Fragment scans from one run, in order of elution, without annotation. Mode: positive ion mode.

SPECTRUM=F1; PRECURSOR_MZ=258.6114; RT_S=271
m/e | Abund
229.049 | 5
216.035 | 6
215.029 | 71
211.032 | 5
198.022 | 6
197.019 | 46
179.008 | 27
164.083 | 9
163.080 | 49
160.995 | 14
106.040 | 9
105.036 | 100
95.052 | 6
//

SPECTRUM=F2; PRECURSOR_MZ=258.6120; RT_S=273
m/e | Abund
215.030 | 43
197.019 | 22
179.007 | 9
163.081 | 40
160.996 | 5
106.038 | 8
105.036 | 100
//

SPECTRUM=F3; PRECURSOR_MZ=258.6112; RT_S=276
m/e | Abund
216.033 | 9
215.029 | 100
198.022 | 7
197.018 | 55
191.066 | 5
179.007 | 34
164.084 | 6
163.080 | 38
160.997 | 13
106.040 | 7
105.036 | 80
//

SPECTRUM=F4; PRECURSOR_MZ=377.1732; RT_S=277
m/e | Abund
314.111 | 5
313.106 | 34
296.096 | 6
295.094 | 56
277.079 | 10
259.113 | 7
258.110 | 100
255.059 | 4
233.043 | 7
215.030 | 70
209.076 | 15
206.096 | 17
197.090 | 23
197.018 | 37
191.065 | 18
179.008 | 26
160.996 | 11
154.080 | 6
145.074 | 13
105.036 | 26
//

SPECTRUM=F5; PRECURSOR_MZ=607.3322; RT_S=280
m/e | Abund
607.329 | 6
388.222 | 18
387.216 | 100
370.208 | 7
369.207 | 37
367.218 | 4
367.149 | 6
366.153 | 10
365.146 | 8
353.239 | 4
351.193 | 10
295.237 | 5
287.124 | 10
277.224 | 5
269.111 | 4
261.117 | 8
//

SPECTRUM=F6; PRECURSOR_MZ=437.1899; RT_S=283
m/e | Abund
437.193 | 44
435.282 | 100
435.252 | 67
435.176 | 43
434.238 | 4
417.265 | 8
378.164 | 7
377.168 | 43
319.158 | 7
317.144 | 18
313.106 | 5
257.123 | 7
251.130 | 5
245.140 | 5
231.129 | 7
227.133 | 9
215.028 | 5
213.118 | 10
175.116 | 9
157.103 | 5
135.083 | 5
133.104 | 10
117.071 | 7
//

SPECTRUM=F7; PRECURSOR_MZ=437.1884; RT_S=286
m/e | Abund
437.186 | 10
435.173 | 100
378.170 | 4
377.166 | 19
317.144 | 5
235.140 | 19
175.116 | 10
//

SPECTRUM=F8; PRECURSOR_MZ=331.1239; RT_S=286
m/e | Abund
331.125 | 66
215.027 | 5
150.066 | 8
149.063 | 100
141.095 | 9
141.062 | 4
123.085 | 10
105.035 | 34
97.066 | 7
95.088 | 7
81.071 | 5
//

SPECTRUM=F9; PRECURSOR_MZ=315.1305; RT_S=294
m/e | Abund
253.090 | 5
209.064 | 15
150.066 | 8
149.062 | 100
105.035 | 27
//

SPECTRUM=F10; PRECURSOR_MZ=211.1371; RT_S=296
m/e | Abund
149.063 | 40
106.039 | 10
105.035 | 100
95.051 | 11
77.039 | 5
//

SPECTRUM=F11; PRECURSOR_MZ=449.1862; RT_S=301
m/e | Abund
449.186 | 100
447.292 | 2
447.244 | 4
411.240 | 1
334.106 | 2
333.100 | 18
290.217 | 1
245.143 | 1
241.150 | 1
233.082 | 2
228.136 | 1
227.132 | 3
149.061 | 2
131.090 | 1
//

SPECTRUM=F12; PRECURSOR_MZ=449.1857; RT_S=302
m/e | Abund
449.186 | 100
447.285 | 3
447.240 | 4
334.107 | 5
333.101 | 26
259.157 | 3
245.143 | 4
241.144 | 3
233.080 | 3
227.131 | 3
215.023 | 1
203.132 | 2
189.117 | 2
185.120 | 2
149.063 | 2
139.113 | 2
125.098 | 4
121.100 | 1
//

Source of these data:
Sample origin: Homo sapiens
Mass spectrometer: maXis
Preparation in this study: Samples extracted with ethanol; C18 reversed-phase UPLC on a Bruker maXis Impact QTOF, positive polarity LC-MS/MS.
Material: skin swab
Clinical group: healthy late preterm infant
Method: C18 RP-UPLC maXis Impact positive mode
MassIVE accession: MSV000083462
